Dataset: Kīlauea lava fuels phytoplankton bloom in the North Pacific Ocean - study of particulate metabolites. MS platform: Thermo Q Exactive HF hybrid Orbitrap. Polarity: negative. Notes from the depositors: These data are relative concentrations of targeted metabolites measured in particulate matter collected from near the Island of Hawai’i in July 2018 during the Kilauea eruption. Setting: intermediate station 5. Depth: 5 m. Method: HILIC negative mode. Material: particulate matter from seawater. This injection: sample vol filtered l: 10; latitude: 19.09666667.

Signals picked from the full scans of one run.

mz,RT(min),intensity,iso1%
292.0727,11.16,9.8e4,-
224.9185,11.16,8.1e4,-
226.9155,11.16,5.1e4,-
97.9720,11.16,4.7e4,-
242.0800,11.19,1.0e5,-
95.9566,11.19,8.3e4,-
171.0058,11.19,4.6e4,-
211.9390,11.19,4.1e4,-
117.9276,11.19,3.9e4,-
172.9336,11.19,3.8e4,-
153.9476,11.21,5.9e4,-
207.9530,11.21,4.5e4,-
215.7812,11.21,4.2e4,-
180.8125,11.22,1.4e5,-
140.9647,11.22,3.8e4,-
150.9374,11.22,3.8e4,-
103.9884,11.25,4.2e4,-
130.0273,11.27,4.8e4,-
165.0398,11.27,4.7e4,-
72.9919,11.27,4.6e4,-
85.0283,11.27,4.4e4,-
60.9829,11.29,3.0e5,-
96.9590,11.29,1.4e5,-
79.9562,11.29,1.1e5,-
61.0268,11.29,1.0e5,-
239.1401,11.29,7.3e4,-
137.9395,11.29,5.4e4,-
209.9417,11.30,5.5e4,-
174.9404,11.30,4.9e4,-
264.9430,11.30,4.6e4,-
157.0507,11.32,9.5e4,-
136.0504,11.32,8.2e4,-
61.0169,11.32,6.9e4,-
173.8281,11.32,6.3e4,-
133.0511,11.32,6.0e4,-
134.0350,11.32,5.2e4,-
208.9497,11.32,4.7e4,-
239.1068,11.32,4.6e4,-
157.0002,11.32,3.7e4,-
213.7835,11.33,6.1e4,-
284.2680,11.33,5.7e4,-
61.0069,11.35,6.4e4,-
170.9366,11.35,5.6e4,-
104.9852,11.35,4.9e4,-
60.9787,11.37,7.2e4,-
156.9957,11.37,3.4e4,-
61.1147,11.38,2.6e5,-
60.8694,11.38,2.5e5,-
121.0509,11.38,8.0e4,-
83.0239,11.40,2.4e5,-
98.0236,11.40,5.6e4,-
239.1130,11.40,4.9e4,-
132.0557,11.41,1.5e5,-
109.0397,11.41,1.3e5,-
61.0095,11.41,7.2e4,-
171.0667,11.41,5.8e4,-
111.0189,11.41,5.7e4,-
161.0449,11.41,5.2e4,-
107.0352,11.43,2.7e5,-
120.0557,11.43,9.6e4,-
167.0569,11.43,5.9e4,-
60.9740,11.43,5.0e4,-
117.9277,11.43,3.8e4,-
186.8907,11.44,4.9e4,-
228.0702,11.46,5.7e4,-
85.0283,11.46,5.1e4,-
176.9562,11.46,4.6e4,-
283.6297,11.46,4.2e4,-
61.0269,11.48,1.1e5,-
101.0233,11.48,7.2e4,-
129.0548,11.48,3.6e4,-
112.9845,11.51,8.1e4,-
191.0557,11.52,1.5e5,-
127.0503,11.52,1.0e5,-
91.0290,11.52,7.9e4,-
168.0494,11.52,4.5e4,-
72.9919,11.52,4.5e4,-
152.0344,11.52,4.2e4,-
170.9962,11.54,1.2e5,-
168.0146,11.54,6.5e4,-
114.9007,11.54,5.0e4,-
134.9596,11.55,2.1e5,-
213.0736,11.55,1.7e5,-
241.0119,11.55,7.0e4,-
105.0447,11.55,5.6e4,-
116.9275,11.57,2.9e5,-
95.9790,11.57,2.8e5,-
254.8822,11.57,2.6e5,-
60.8695,11.57,2.2e5,-
194.9054,11.57,1.9e5,-
249.9703,11.57,1.8e5,-
289.0421,11.57,1.5e5,-
325.0187,11.57,1.5e5,-
159.0657,11.57,9.5e4,-
227.7033,11.57,9.1e4,-
209.9338,11.57,7.3e4,-
128.0342,11.57,7.0e4,-
199.1698,11.57,6.9e4,-
157.0115,11.57,5.4e4,-
332.8598,11.58,8.2e4,-
96.9837,11.58,5.8e4,-
252.8843,11.60,2.2e5,-
280.1041,11.60,9.9e4,-
330.8618,11.60,6.7e4,-
187.0609,11.60,4.3e4,-
388.1231,11.62,3.4e5,-
237.1246,11.62,1.7e5,-
232.9247,11.62,1.6e5,-
432.0728,11.62,8.4e4,-
195.0508,11.62,3.8e4,-
287.1253,11.63,3.0e5,-
210.9314,11.63,2.5e5,-
375.1192,11.63,2.3e5,-
286.9124,11.63,1.6e5,-
423.0338,11.63,1.6e5,-
390.1202,11.63,9.5e4,-
434.0704,11.63,8.9e4,-
288.9094,11.63,6.7e4,-
89.0232,11.63,6.6e4,-
222.9698,11.63,4.9e4,-
154.9232,11.63,3.8e4,-
114.9352,11.65,3.1e5,-
154.9467,11.65,2.2e5,-
96.9763,11.65,1.9e5,-
399.1551,11.65,1.6e5,-
421.0359,11.65,1.6e5,-
269.1146,11.65,1.2e5,-
411.0956,11.65,8.8e4,-
321.0497,11.65,8.5e4,-
131.0452,11.65,6.4e4,-
184.0068,11.66,1.8e5,-
61.0106,11.66,7.9e4,-
112.9982,11.66,6.2e4,-
363.0790,11.66,4.9e4,-
355.1539,11.68,9.3e4,-
78.9657,11.68,6.9e4,-
353.0848,11.68,5.7e4,-
225.1244,11.68,4.7e4,-
60.8694,11.69,2.5e5,-
85.0283,11.69,1.5e5,-
61.0083,11.69,8.6e4,-
404.5596,11.69,7.5e4,-
187.0244,11.69,5.9e4,-
129.0183,11.71,2.9e5,-
152.9259,11.71,8.7e4,-
284.2678,11.71,6.7e4,-
61.0359,11.72,1.1e5,-
61.0092,11.74,6.6e4,-
135.9818,11.74,5.4e4,-
77.9684,11.75,9.3e4,-
136.9571,11.75,4.4e4,-
61.0169,11.77,1.0e5,-
91.0290,11.77,8.3e4,-
60.9674,11.77,7.6e4,-
224.9186,11.79,7.4e4,-
60.9569,11.80,1.2e5,-
147.0291,11.80,8.7e4,-
117.0183,11.80,6.0e4,-
178.9448,11.80,5.8e4,-
152.9703,11.82,5.5e4,-
61.0024,11.83,1.2e5,-
121.9547,11.83,5.5e4,-
257.9396,11.83,4.4e4,-
61.0050,11.85,7.5e4,-
104.9852,11.85,7.4e4,-
150.9374,11.85,4.7e4,-
60.9821,11.86,3.2e5,-
60.9759,11.86,9.2e4,-
130.9827,11.86,5.9e4,-
60.9730,11.88,8.1e4,-
60.9740,11.88,6.7e4,-
284.2680,11.88,6.4e4,-
60.8694,11.89,3.1e5,-
228.0701,11.89,8.5e4,-
223.7980,11.89,5.8e4,-
211.2817,11.89,4.6e4,-
61.0031,11.91,1.7e5,-
133.9842,11.94,2.9e5,-
157.9972,11.96,5.3e4,-
441.1258,11.97,9.1e4,-
60.8694,11.99,2.6e5,-
87.0076,11.99,6.0e4,-
113.9228,12.00,7.8e4,-
140.9647,12.00,7.5e4,-
98.0236,12.02,6.8e4,-
96.9837,12.02,6.3e4,-
227.7048,12.03,1.1e5,-
60.9664,12.03,9.7e4,-
147.0291,12.03,6.5e4,-
74.0236,12.05,1.8e5,-
207.9531,12.05,3.9e4,-
60.9730,12.06,9.7e4,-
95.9566,12.06,7.3e4,-
138.8592,12.08,5.9e4,-
153.9476,12.08,4.5e4,-
60.8694,12.09,2.5e5,-
214.0484,12.09,8.9e4,-
167.0569,12.09,4.3e4,-
214.0814,12.11,2.1e5,-
61.0169,12.11,1.5e5,-
